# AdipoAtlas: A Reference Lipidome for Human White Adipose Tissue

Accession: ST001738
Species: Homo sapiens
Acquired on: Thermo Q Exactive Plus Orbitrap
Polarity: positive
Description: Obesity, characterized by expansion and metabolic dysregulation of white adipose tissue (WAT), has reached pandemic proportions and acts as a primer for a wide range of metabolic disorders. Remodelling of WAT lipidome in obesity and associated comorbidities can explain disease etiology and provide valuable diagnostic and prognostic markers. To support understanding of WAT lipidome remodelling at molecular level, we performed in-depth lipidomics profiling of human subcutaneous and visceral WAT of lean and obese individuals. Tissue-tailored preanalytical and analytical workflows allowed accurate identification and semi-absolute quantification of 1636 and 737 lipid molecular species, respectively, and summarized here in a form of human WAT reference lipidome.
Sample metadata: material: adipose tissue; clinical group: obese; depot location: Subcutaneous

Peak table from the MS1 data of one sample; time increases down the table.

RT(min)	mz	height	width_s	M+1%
7.81	397.805	2.7e5	5	73
7.81	414.780	2.4e5	6	65
7.82	384.273	7.9e5	6	56
7.82	764.594	2.6e5	5	43
7.83	385.280	1.3e6	5	49
7.83	405.794	5.3e5	6	-
7.84	363.163	1.7e6	5	17
7.84	159.970	1.5e6	15	-
7.84	379.137	5.3e5	6	-
7.84	386.239	5.1e5	5	16
7.84	300.301	4.9e5	7	-
7.84	385.145	3.0e5	5	-
7.84	612.403	2.9e5	5	-
7.84	750.580	2.7e5	4	96
7.85	175.985	9.9e5	10	-
7.85	341.181	1.3e6	5	20
7.85	454.389	2.6e5	5	-
7.86	715.575	1.3e6	6	43
7.86	739.572	5.5e5	4	-
7.86	801.543	5.1e5	10	-
7.86	736.565	4.7e5	4	84
7.86	448.342	4.4e5	4	38
7.86	185.077	2.7e5	6	-
7.86	612.737	2.5e5	8	-
7.87	852.046	3.0e5	10	-
7.87	555.354	2.3e5	10	43
7.88	518.318	9.7e5	23	-
7.88	574.043	7.4e5	13	-
7.88	175.891	6.0e5	3	-
7.89	159.970	1.3e6	6	-
7.89	214.095	4.5e5	13	-
7.89	723.554	3.4e5	5	-
7.90	731.535	4.8e5	6	-
7.91	400.764	8.3e5	10	14
7.91	442.229	5.2e5	17	-
7.91	372.268	4.1e5	9	-
7.91	714.560	4.4e5	5	94
7.92	722.548	2.0e6	6	81
7.92	391.778	1.9e6	10	55
7.92	723.539	1.6e6	9	58
